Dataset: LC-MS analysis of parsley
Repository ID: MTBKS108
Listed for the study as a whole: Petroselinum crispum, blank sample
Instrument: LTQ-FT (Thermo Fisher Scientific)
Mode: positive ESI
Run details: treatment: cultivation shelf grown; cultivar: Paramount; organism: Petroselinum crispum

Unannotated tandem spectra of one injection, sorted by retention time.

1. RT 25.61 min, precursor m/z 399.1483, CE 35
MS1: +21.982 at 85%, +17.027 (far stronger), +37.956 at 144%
strong (>30%): 214.1891 353.1489 381.2481
medium (5-30%): 145.1415 151.9033 177.2038 213.1755 236.1098 237.0537 250.1481 272.0841 283.2705 309.1286 316.7539 325.0618 339.0485 357.9895 363.3736 371.2762 376.1863 380.3909 382.2926

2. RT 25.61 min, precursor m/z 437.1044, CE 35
strong (>30%): 391.0986
medium (5-30%): 261.1035 289.3324 290.2393 307.0919 379.3976 390.4647 392.1703 418.2984 419.3734 428.3133
weak (<5%): 149.0686 169.1261 186.1125 274.2729 305.1781 308.1931 362.6518 363.6707 372.0470 377.1180 427.4146

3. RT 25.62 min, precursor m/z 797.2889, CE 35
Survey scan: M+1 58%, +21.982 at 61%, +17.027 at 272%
strong (>30%): 308.0492 402.1172 514.3884 517.3563 554.5059 571.3541 635.1352 741.0469 753.8881 779.5504 782.7820
medium (5-30%): 392.2523 456.9371 590.8716 734.5916

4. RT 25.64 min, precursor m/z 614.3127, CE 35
strong (>30%): 353.4174 401.2811 410.9291 419.3820 440.2721 452.1830 456.3627 578.7614 596.1542 605.7394
medium (5-30%): 196.1105 264.3071 267.1700 302.9993 319.7939 346.1843 363.0753 437.3430 522.0048 539.3864 595.4218 597.4048

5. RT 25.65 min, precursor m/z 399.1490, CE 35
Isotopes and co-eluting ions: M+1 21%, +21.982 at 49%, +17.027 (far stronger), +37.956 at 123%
strong (>30%): 213.2122 231.0251 269.2095 284.2207 294.7297 311.3632 377.0314 380.2347 381.1897 382.1851 389.7067
medium (5-30%): 214.1149 225.1451 236.1262 263.9130 298.1955 302.2986 349.7944 354.8993 358.0472 363.3324 383.7693

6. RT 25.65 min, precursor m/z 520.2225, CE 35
strong (>30%): 502.1240
medium (5-30%): 295.0449 373.0570 391.3027 472.1835
weak (<5%): 259.0479 270.9946 336.2313 344.2474 355.0354 358.2584 365.3251 388.1292 400.3530 401.1967 426.8881 456.3009 471.1464 474.1456 477.1105 503.2134 511.0001

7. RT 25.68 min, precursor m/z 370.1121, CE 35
strong (>30%): 208.0973
medium (5-30%): 162.0907 190.1012 327.1414 328.0816 351.1196 352.2075 353.1594 361.0587
weak (<5%): 226.1811 253.3066 307.2880 308.3449 309.9903 323.3602 324.2659 333.3146 334.1312 334.9714 335.9381 354.2050 358.1626

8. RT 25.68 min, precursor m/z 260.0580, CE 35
strong (>30%): 170.9490
weak (<5%): 214.0563 219.0218 242.1143 242.7994

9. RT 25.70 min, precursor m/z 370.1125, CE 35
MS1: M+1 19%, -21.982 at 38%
strong (>30%): 208.0699
medium (5-30%): 189.9687 327.2604 328.2714 352.4147
weak (<5%): 150.1035 162.1149 167.0870 289.0804 307.1548 308.2399 323.2246 324.2376 325.3011 329.1010 334.1459 335.2962 348.9503 351.3210 353.1393 353.9704 361.2081

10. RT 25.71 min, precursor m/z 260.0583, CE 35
strong (>30%): 170.9610
weak (<5%): 219.0188 242.2027 242.9690

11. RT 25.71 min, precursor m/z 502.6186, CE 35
strong (>30%): 355.1706 369.3401 374.0204 383.1258 416.1815 427.3866 458.3065 483.8820 485.2057
medium (5-30%): 248.9643 255.0925 322.1578 330.1844 337.2025 339.3991 351.0777 365.2484 388.1017 393.1262 399.1086 456.0937 472.2108

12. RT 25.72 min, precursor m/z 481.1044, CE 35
strong (>30%): 352.1802
medium (5-30%): 305.2437 463.3258
weak (<5%): 199.1030 334.1854 335.0953 462.5189

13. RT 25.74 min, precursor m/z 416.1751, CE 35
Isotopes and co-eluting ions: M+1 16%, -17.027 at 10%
strong (>30%): 321.0330 338.8300
medium (5-30%): 320.1732 398.8932
weak (<5%): 162.9453 222.7855 303.1426 356.1114 398.2779

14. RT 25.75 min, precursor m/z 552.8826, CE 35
strong (>30%): 389.2311 390.1927
medium (5-30%): 259.9435 262.2825 341.3430 363.3453 391.2830 424.0387 516.0728 534.3111 535.3992
weak (<5%): 324.0215 351.3376 360.3707 394.2151 418.8439 451.3031 454.7079 478.6551 479.4155 485.2548 509.4529

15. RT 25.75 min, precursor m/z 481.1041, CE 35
strong (>30%): 352.0855
medium (5-30%): 305.2440 463.2067
weak (<5%): 334.0829 335.1184

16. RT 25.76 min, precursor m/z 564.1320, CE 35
strong (>30%): 453.1717
weak (<5%): 226.9636 434.2643 443.2025 444.2524 448.1836 545.2903 546.1290

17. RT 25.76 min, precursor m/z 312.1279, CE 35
strong (>30%): 230.8783 248.9918 294.0691 294.7475
medium (5-30%): 183.0067 247.0062 266.0504 268.1802 271.0027 277.0328 302.7405
weak (<5%): 104.8583 114.9473 130.1186 181.1955 182.0950 214.0144 237.9647 252.2516 282.2391 288.7492 290.7969

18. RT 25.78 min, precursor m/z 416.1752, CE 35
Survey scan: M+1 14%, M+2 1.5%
strong (>30%): 320.9479 338.9697
medium (5-30%): 162.8907 320.3438 338.2963 398.0902 398.7827
weak (<5%): 144.9331 222.9093 302.9155 356.2311 380.6665

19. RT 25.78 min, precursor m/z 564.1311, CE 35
strong (>30%): 453.0706
weak (<5%): 227.0121 387.2888 546.3826 554.8157

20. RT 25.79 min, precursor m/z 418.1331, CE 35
strong (>30%): 356.1890 374.1853 400.2094
medium (5-30%): 152.0318 170.0171 332.2042 338.2174 339.9692
weak (<5%): 134.0461 136.1044 314.2001 321.1901 321.9828 323.0177 339.0439 340.9644 382.4204 399.0017

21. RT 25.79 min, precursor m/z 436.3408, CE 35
strong (>30%): 391.1523
medium (5-30%): 390.3404 418.2244
weak (<5%): 169.1085 186.0484 261.0454 269.1434 274.1414 289.0384 305.3400 307.0376 308.3336 315.1325 322.0272 339.9960 349.3740 374.1500 380.2924 391.9959 395.1042 417.1075 419.3454

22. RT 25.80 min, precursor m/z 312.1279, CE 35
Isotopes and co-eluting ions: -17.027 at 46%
strong (>30%): 230.8719 248.9108 294.1614 294.8410
medium (5-30%): 105.0348 248.0638 266.1077 271.0599 276.9918 289.0065
weak (<5%): 129.9963 183.1021 221.8764 237.1837 240.7819 253.1263 260.9443 262.0033 293.0273 302.2764 302.9228 303.8062

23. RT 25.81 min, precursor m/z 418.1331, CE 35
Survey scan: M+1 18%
strong (>30%): 332.2041 356.1838 374.2001 400.2001
medium (5-30%): 152.0818 170.1232 338.2516 339.9399
weak (<5%): 134.1013 135.9674 321.8157 338.9242 340.9409 382.1400

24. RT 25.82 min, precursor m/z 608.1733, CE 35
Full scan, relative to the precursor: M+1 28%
strong (>30%): 446.2117
medium (5-30%): 317.0391
weak (<5%): 371.2842 426.9933 478.9904 589.4111 590.3043

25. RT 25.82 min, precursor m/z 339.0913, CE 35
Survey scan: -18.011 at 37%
strong (>30%): 321.1153
medium (5-30%): 144.9650 162.9976 297.9810 303.1155 320.1629 330.0284
weak (<5%): 159.0192 195.0906 213.2170 250.0072 267.1694 275.3082 276.1259 282.9483 288.2133 293.0549 294.0457 294.9207 307.2595 315.7303 324.0707

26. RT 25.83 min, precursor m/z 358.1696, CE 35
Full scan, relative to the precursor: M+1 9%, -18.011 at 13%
strong (>30%): 295.0495 340.7072
medium (5-30%): 151.1044 162.9504 208.8218 258.8992 339.7205
weak (<5%): 114.8792 150.0479 225.1552 226.2707 257.9318 276.9826 286.3379 292.1168 310.1850 312.2743 313.1412 313.9739 322.2086 323.1096 349.6579

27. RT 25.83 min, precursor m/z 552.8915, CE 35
strong (>30%): 389.0646 390.1742
medium (5-30%): 259.9433 261.1503 363.3142 391.1168 423.1592 487.9059 508.4045 534.0049 535.3016
weak (<5%): 210.0791 241.0293 306.3174 341.2872 348.2822 420.2980 424.3009 430.2021 432.3184 437.3102 455.8405

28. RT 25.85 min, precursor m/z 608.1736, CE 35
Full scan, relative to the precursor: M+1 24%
strong (>30%): 446.1416
medium (5-30%): 317.0899 479.0421
weak (<5%): 371.2631 427.2056 533.2617 589.4702 590.2068

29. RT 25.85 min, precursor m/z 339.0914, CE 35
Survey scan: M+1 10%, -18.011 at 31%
strong (>30%): 321.1088
medium (5-30%): 150.1802 162.8521 176.0147 230.9546 244.7696 274.0881 278.1397 292.9997 297.9610 303.2113 322.3130 330.0056
weak (<5%): 159.1372 218.0766 219.1826 229.2594 233.1015 235.1422 260.8774 295.2616 317.3211

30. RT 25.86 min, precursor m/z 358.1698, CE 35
strong (>30%): 295.1814
medium (5-30%): 114.9958 150.0869 208.8741 259.1346 312.3150 349.4099
weak (<5%): 145.0490 151.1304 162.9797 178.9840 229.2409 240.9621 243.1088 257.0414 268.0373 296.0684 314.2517 331.0436 336.7878 341.3695 342.0961

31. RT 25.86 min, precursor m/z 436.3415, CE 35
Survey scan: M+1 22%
strong (>30%): 391.0543
medium (5-30%): 305.1816 418.1712
weak (<5%): 148.8879 174.9602 203.1023 228.1797 261.0794 274.1355 307.1454 310.0972 315.1647 317.3015 350.1960 362.8703 370.1726 382.7509 389.1182 391.9804 395.1452 419.1451 426.6840

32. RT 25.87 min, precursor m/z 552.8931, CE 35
strong (>30%): 389.1418 390.1937
medium (5-30%): 260.1094 341.3191 363.3049 391.2412 424.2435 454.4782 487.8652 534.2319 535.2101 543.4879
weak (<5%): 171.0860 262.0239 423.2855 437.2456 479.5242 500.4591 506.2559 507.9411 516.4654 517.4377

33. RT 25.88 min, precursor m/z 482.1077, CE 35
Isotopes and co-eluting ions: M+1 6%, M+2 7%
strong (>30%): 352.1673
medium (5-30%): 353.1235 463.2199
weak (<5%): 305.2952 334.1173 335.0924 464.2644

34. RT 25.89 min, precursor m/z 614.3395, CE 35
strong (>30%): 244.0069 276.3261 452.0468 509.4048 550.1861 564.8973 596.2737 605.1774
medium (5-30%): 339.2545 444.5236 448.1777 457.3944 467.3447 485.4921 501.3301 528.2518 530.6337 534.0439 547.9474 568.0861 569.3245 595.5547

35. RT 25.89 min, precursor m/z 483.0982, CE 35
strong (>30%): 352.1508 353.1765 354.1198
medium (5-30%): 464.1828 465.2258
weak (<5%): 198.9814 335.0875 336.0916 337.1180 437.1856

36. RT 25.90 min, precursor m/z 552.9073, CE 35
strong (>30%): 389.1559 390.2110
medium (5-30%): 170.9191 260.2311 363.3505 391.2458 423.4170 487.7816 534.2855
weak (<5%): 261.1091 262.2525 312.0068 341.1779 358.7527 414.8873 420.5045 467.2235 472.3888 479.4742 508.3172 509.3768 535.3894

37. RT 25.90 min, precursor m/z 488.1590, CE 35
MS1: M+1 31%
strong (>30%): 248.9847 407.0524 424.8449
medium (5-30%): 231.0043 294.7133 405.4714 406.4120 424.1736
weak (<5%): 144.9462 285.1723 303.0711 311.8893 326.2313 352.2596 355.3134 381.9448 388.8137 469.1289 470.1953 478.8716

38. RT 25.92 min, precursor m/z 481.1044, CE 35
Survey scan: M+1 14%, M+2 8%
strong (>30%): 352.1599 353.1422 354.1582
medium (5-30%): 464.1862 465.1673
weak (<5%): 199.1217 231.1489 335.0789 336.1695 337.1612

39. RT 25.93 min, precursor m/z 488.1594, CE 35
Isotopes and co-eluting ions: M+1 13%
strong (>30%): 248.9349 406.7390 424.6598
medium (5-30%): 231.0321 294.8385
weak (<5%): 145.0868 302.3687 356.2670 388.6767 405.3547 423.9128 428.3448 452.1682 452.9526 470.2044 473.2416

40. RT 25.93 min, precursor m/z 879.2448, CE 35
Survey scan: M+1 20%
strong (>30%): 537.1869 629.6586 657.6760 703.1472 765.0862

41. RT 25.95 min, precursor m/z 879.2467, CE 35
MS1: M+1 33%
strong (>30%): 519.5557 524.3832 560.0713 701.1075 705.2365 750.3604 780.9640 791.1252
medium (5-30%): 533.1431 584.5561

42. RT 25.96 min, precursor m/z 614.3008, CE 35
strong (>30%): 452.3094 485.1890 527.8870 547.9540 596.3268
medium (5-30%): 287.2648 315.2480 323.2623 356.3347 378.0621 383.9385 433.7252 447.1182 468.4126 482.4255 498.3204 570.2100 572.5729 581.4420 584.4845 595.2351 597.3455

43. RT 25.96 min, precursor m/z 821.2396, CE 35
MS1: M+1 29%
strong (>30%): 247.0848 351.0915 674.5131 688.9415 803.5145
medium (5-30%): 379.2860 599.2654 691.5125 784.5793

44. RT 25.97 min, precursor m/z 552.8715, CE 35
strong (>30%): 389.1825 390.1552 391.1327
medium (5-30%): 260.2153 363.3391 423.2727 424.2048 487.9225 534.1410 535.4001 536.4339 538.3549
weak (<5%): 170.9152 371.8449 379.1642 405.3964 436.2889 462.2143 478.5585 507.7444 540.1843 543.8770

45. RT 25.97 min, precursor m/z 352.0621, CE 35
strong (>30%): 180.9805 199.0334 231.0944 334.1847 335.1596
medium (5-30%): 153.9306 171.0861 184.0435 251.1296 289.0421 306.0750 307.1153 316.2409 317.1414 324.1927
weak (<5%): 178.0812 195.0146 206.0432 223.0663 233.0295 265.2261 288.0168

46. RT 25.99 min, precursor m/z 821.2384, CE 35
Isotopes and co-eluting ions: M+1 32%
strong (>30%): 497.3167 615.1459 632.9970 646.3574 658.5596 689.5654 786.4532
medium (5-30%): 464.8480 659.5464 802.6866 803.7495

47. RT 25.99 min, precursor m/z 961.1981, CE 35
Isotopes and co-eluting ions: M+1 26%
strong (>30%): 563.3903 630.2936 828.3456 894.7197
medium (5-30%): 315.9612 481.4388 534.3571 564.5305 688.4020 696.5634 699.1846 749.4782 762.9680 832.2724 895.9040 926.4894
weak (<5%): 837.2601

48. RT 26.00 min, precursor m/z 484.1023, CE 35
strong (>30%): 354.1572
medium (5-30%): 352.1665 353.2968 355.2224 465.2067
weak (<5%): 336.0621 337.0403 466.3063

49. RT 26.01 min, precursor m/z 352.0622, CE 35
strong (>30%): 181.0096 198.9964 334.0550 335.0135
medium (5-30%): 153.0968 153.9223 171.0576 184.0834 231.0177 251.0833 288.1316 289.0558 306.0288 307.1537 316.0265 317.0428 324.1832
weak (<5%): 177.9116 195.0119 222.9353 233.1310 342.8947

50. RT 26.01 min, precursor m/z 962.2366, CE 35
strong (>30%): 481.1188 688.1951
medium (5-30%): 515.6142 654.0649 657.3757 728.3292 746.4656 799.1393 814.0112 829.7139

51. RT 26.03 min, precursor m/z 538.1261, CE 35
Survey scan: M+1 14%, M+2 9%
strong (>30%): 334.0235 409.1075
medium (5-30%): 231.0733 306.0992 317.0471 520.2706

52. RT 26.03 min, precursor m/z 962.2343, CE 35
strong (>30%): 481.1416
medium (5-30%): 288.9005 351.9858 463.3544 534.9479 611.5928 697.4075 718.9053 729.5687 745.5775 925.8365
weak (<5%): 655.5784

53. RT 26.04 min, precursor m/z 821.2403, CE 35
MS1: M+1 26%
strong (>30%): 804.4398
medium (5-30%): 546.1729 556.3305 659.7322 662.6380 777.0362 777.7884 805.2566

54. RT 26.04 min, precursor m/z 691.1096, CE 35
strong (>30%): 308.3326 351.3597 435.2790 482.1997 483.1641 504.6805 514.4199 541.2417 543.5040 546.1533 558.1077 559.1904 610.7868 651.7120 655.0659 672.8256 673.5633
medium (5-30%): 203.2342 535.2183 561.8283 581.2531 629.4924

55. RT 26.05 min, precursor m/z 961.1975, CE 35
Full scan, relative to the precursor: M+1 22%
strong (>30%): 351.9738 532.0622 630.8484 696.1443 762.9014 774.3820 788.6767
medium (5-30%): 481.1663 562.0704 576.0833 611.8590 697.0311 799.3710 844.4275 862.5784 901.7705 925.1759
weak (<5%): 813.4160

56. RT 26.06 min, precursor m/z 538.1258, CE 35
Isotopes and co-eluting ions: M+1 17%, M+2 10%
strong (>30%): 334.0399 409.0816
medium (5-30%): 231.1184 306.1426 317.1044 520.2938
weak (<5%): 463.2497

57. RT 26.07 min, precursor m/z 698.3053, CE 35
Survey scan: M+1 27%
strong (>30%): 394.9435 434.3717 476.3181 564.2178 566.3396 605.7729 610.4718 658.7712 680.4462
medium (5-30%): 301.0602 302.1954 316.3076 385.3172 432.5273 475.4205 495.5795 505.1531 536.3418 560.4872 565.5972 600.0735 607.7783

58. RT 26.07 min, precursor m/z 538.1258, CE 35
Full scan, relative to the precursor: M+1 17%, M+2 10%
strong (>30%): 334.0744 335.0988 409.0842 410.1158
medium (5-30%): 231.0931 306.0377 317.0819 520.2508 521.3504
weak (<5%): 232.1518 307.1665 318.2260 463.1017

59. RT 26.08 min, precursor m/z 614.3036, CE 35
strong (>30%): 274.1375 368.3621 385.1719 484.2170 485.3121 539.3015 565.5372 578.4265 583.8489 595.2020 596.3718 597.4246
medium (5-30%): 233.0725 304.2928 369.7652 481.5181 542.1457 547.0408 550.2408 553.2015 556.2123 569.7325

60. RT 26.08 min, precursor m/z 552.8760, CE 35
strong (>30%): 389.1171 390.2098
medium (5-30%): 261.0996 391.2223 423.2581 534.2808
weak (<5%): 212.0989 260.0449 311.1205 315.3564 362.8900 374.2435 383.2320 419.0394 420.1414 454.7885 465.5322 478.6691 479.3560 519.3847 529.6763 538.1848

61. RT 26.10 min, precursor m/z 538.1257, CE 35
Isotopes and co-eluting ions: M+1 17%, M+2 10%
strong (>30%): 334.0519 335.1274 409.1121
medium (5-30%): 231.1099 306.0531 410.1258 520.2224 521.2295
weak (<5%): 232.0608 307.0824 317.0991 318.2112 463.2398

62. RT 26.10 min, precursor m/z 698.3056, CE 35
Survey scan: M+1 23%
strong (>30%): 280.8181 462.2682 463.2152 475.5817 476.4244 505.9819 555.3176 563.4647 566.2457 569.3393 608.4333 631.5211 672.1176 680.4268
medium (5-30%): 365.2477 376.9883 522.0725 537.2022 542.1914 568.2894 600.5663 617.0020

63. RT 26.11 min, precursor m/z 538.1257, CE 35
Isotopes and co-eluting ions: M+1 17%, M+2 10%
strong (>30%): 334.0617 335.0786 336.1696 409.1683 410.1191 411.0781
medium (5-30%): 231.1532 306.0815 307.0818 308.0354 319.0693 521.2108 522.2036
weak (<5%): 181.0767 199.0659 232.2086 233.1559 317.1557 318.0978 392.0593 393.0699 465.1664
